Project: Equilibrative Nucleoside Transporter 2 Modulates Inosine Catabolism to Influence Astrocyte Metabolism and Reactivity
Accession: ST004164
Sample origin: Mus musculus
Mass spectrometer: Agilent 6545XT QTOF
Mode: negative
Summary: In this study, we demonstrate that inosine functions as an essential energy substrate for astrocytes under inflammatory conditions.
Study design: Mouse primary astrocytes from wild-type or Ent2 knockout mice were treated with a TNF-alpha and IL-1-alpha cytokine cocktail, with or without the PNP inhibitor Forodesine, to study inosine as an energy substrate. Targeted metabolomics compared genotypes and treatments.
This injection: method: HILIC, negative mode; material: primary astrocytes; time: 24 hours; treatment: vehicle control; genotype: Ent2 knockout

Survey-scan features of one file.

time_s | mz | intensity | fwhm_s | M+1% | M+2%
647 | 77.0 | 1.1e4 | 326 | - | -
647 | 197.0 | 1.1e3 | 2 | - | -
648 | 463.1 | 5.6e2 | 32 | - | -
649 | 197.0 | 1.3e3 | 12 | - | -
653 | 232.9 | 1.6e3 | 232 | - | -
653 | 516.6 | 4.0e2 | 32 | - | -
654 | 119.0 | 2.7e3 | 406 | 17 | -
654 | 234.0 | 5.9e2 | 3 | - | -
655 | 79.0 | 7.5e2 | 16 | - | -
657 | 234.0 | 6.7e2 | 3 | - | -
658 | 281.1 | 4.3e2 | 13 | - | -
660 | 234.0 | 6.6e2 | 6 | - | -
660 | 155.9 | 6.1e2 | 233 | - | -
660 | 120.0 | 6.1e2 | 3 | - | -
662 | 197.0 | 1.2e3 | 3 | - | -
664 | 79.0 | 6.5e2 | 7 | - | -
664 | 120.0 | 4.4e2 | 3 | - | -
665 | 234.0 | 6.2e2 | 4 | - | -
666 | 120.0 | 4.8e2 | 2 | - | -
670 | 79.0 | 7.9e2 | 6 | - | -
670 | 463.0 | 5.3e2 | 10 | - | -
670 | 156.9 | 4.8e2 | 109 | - | -
674 | 79.0 | 8.0e2 | 13 | - | -
674 | 463.0 | 4.7e2 | 4 | - | -
675 | 234.0 | 7.6e2 | 7 | - | -
676 | 199.0 | 5.8e2 | 183 | - | -
679 | 463.0 | 5.0e2 | 7 | - | -
680 | 120.0 | 6.7e2 | 8 | - | -
680 | 516.6 | 6.1e2 | 87 | - | -
680 | 257.0 | 5.2e2 | 183 | - | -
681 | 234.0 | 8.8e2 | 9 | - | -
681 | 292.9 | 5.8e2 | 170 | - | -
682 | 272.9 | 4.9e2 | 233 | - | -
682 | 258.9 | 7.6e2 | 152 | - | -
682 | 303.5 | 7.0e2 | 39 | - | -
682 | 335.9 | 4.0e2 | 20 | - | -
683 | 147.0 | 1.2e3 | 226 | - | -
683 | 260.1 | 5.2e2 | 21 | - | -
683 | 396.9 | 5.0e2 | 27 | - | -
684 | 435.1 | 3.6e3 | 119 | - | -
684 | 347.1 | 4.5e2 | 61 | - | -
684 | 251.0 | 4.0e2 | 31 | - | -
684 | 281.1 | 4.5e2 | 29 | - | -
685 | 79.0 | 7.2e2 | 13 | - | -
685 | 189.0 | 6.8e2 | 79 | - | -
685 | 478.4 | 4.4e2 | 56 | - | -
686 | 336.9 | 1.4e3 | 29 | 28 | -
686 | 489.7 | 4.9e2 | 64 | - | -
686 | 301.0 | 4.8e2 | 35 | - | -
686 | 426.1 | 7.1e2 | 35 | - | -
687 | 120.0 | 6.3e2 | 6 | - | -
687 | 344.0 | 5.8e2 | 68 | - | -
689 | 234.0 | 8.6e2 | 3 | - | -
689 | 469.1 | 6.1e2 | 60 | - | -
689 | 281.5 | 4.8e2 | 22 | - | -
690 | 463.1 | 6.3e2 | 15 | - | -
690 | 265.1 | 5.8e2 | 123 | - | -
690 | 164.0 | 1.9e3 | 99 | - | -
690 | 469.4 | 4.3e2 | 40 | - | -
691 | 489.1 | 5.4e2 | 33 | - | -
691 | 259.6 | 1.2e3 | 46 | - | -
691 | 484.4 | 4.4e2 | 27 | - | -
692 | 237.6 | 5.1e2 | 13 | - | -
692 | 260.1 | 4.9e2 | 35 | - | -
692 | 79.0 | 4.3e2 | 6 | - | -
692 | 468.7 | 4.7e2 | 35 | - | -
693 | 79.0 | 5.0e2 | 19 | - | -
693 | 163.1 | 4.4e2 | 35 | - | -
694 | 252.0 | 1.3e3 | 50 | - | -
694 | 489.4 | 6.0e2 | 44 | - | -
695 | 120.0 | 8.1e2 | 13 | - | -
695 | 417.1 | 8.0e2 | 128 | - | -
695 | 147.0 | 1.2e3 | 12 | - | -
696 | 436.1 | 8.3e2 | 85 | - | -
696 | 483.4 | 9.8e2 | 61 | - | -
697 | 463.1 | 7.4e2 | 4 | - | -
698 | 608.1 | 4.1e2 | 65 | - | -
698 | 79.0 | 4.0e2 | 4 | - | -
699 | 146.0 | 1.4e4 | 290 | - | -
700 | 463.4 | 4.6e2 | 60 | - | -
701 | 416.1 | 4.5e2 | 110 | - | -
702 | 120.0 | 5.9e2 | 3 | - | -
702 | 463.0 | 7.1e2 | 3 | - | -
702 | 484.1 | 7.0e2 | 74 | - | -
702 | 483.1 | 4.2e2 | 27 | - | -
705 | 483.7 | 1.0e3 | 64 | - | -
705 | 208.0 | 6.3e2 | 59 | - | -
705 | 517.1 | 4.4e2 | 95 | - | -
705 | 79.0 | 4.0e2 | 4 | - | -
706 | 120.0 | 6.4e2 | 4 | - | -
706 | 463.0 | 6.2e2 | 3 | - | -
706 | 477.4 | 5.2e2 | 76 | - | -
708 | 79.0 | 4.0e2 | 3 | - | -
710 | 463.1 | 6.4e2 | 4 | - | -
711 | 484.4 | 4.0e2 | 17 | - | -
713 | 463.0 | 5.3e2 | 2 | - | -
714 | 617.1 | 4.7e2 | 72 | - | -
716 | 463.0 | 6.3e2 | 2 | - | -
717 | 147.0 | 1.3e3 | 95 | - | -
718 | 463.0 | 5.4e2 | 2 | - | -
720 | 478.1 | 7.4e2 | 81 | - | -
722 | 120.0 | 6.1e2 | 5 | - | -
725 | 463.1 | 5.9e2 | 22 | - | -
729 | 120.0 | 4.8e2 | 13 | - | -
729 | 477.7 | 9.9e2 | 84 | - | -
731 | 508.1 | 5.0e2 | 113 | - | -
733 | 83.0 | 1.2e3 | 59 | - | -
733 | 85.0 | 4.5e2 | 51 | - | -
734 | 100.9 | 5.1e3 | 62 | - | -
735 | 98.9 | 1.8e4 | 66 | - | -
749 | 99.0 | 4.5e2 | 6 | - | -
767 | 78.0 | 4.4e2 | 3 | - | -
768 | 234.0 | 2.0e3 | 107 | - | -
771 | 190.0 | 6.3e3 | 143 | - | -
802 | 73.0 | 4.7e2 | 145 | - | -
812 | 131.0 | 4.8e2 | 55 | - | -
818 | 66.0 | 1.2e3 | 127 | - | -
859 | 69.0 | 4.0e2 | 22 | - | -
891 | 69.0 | 4.3e2 | 21 | - | -
943 | 69.0 | 4.0e2 | 9 | - | -
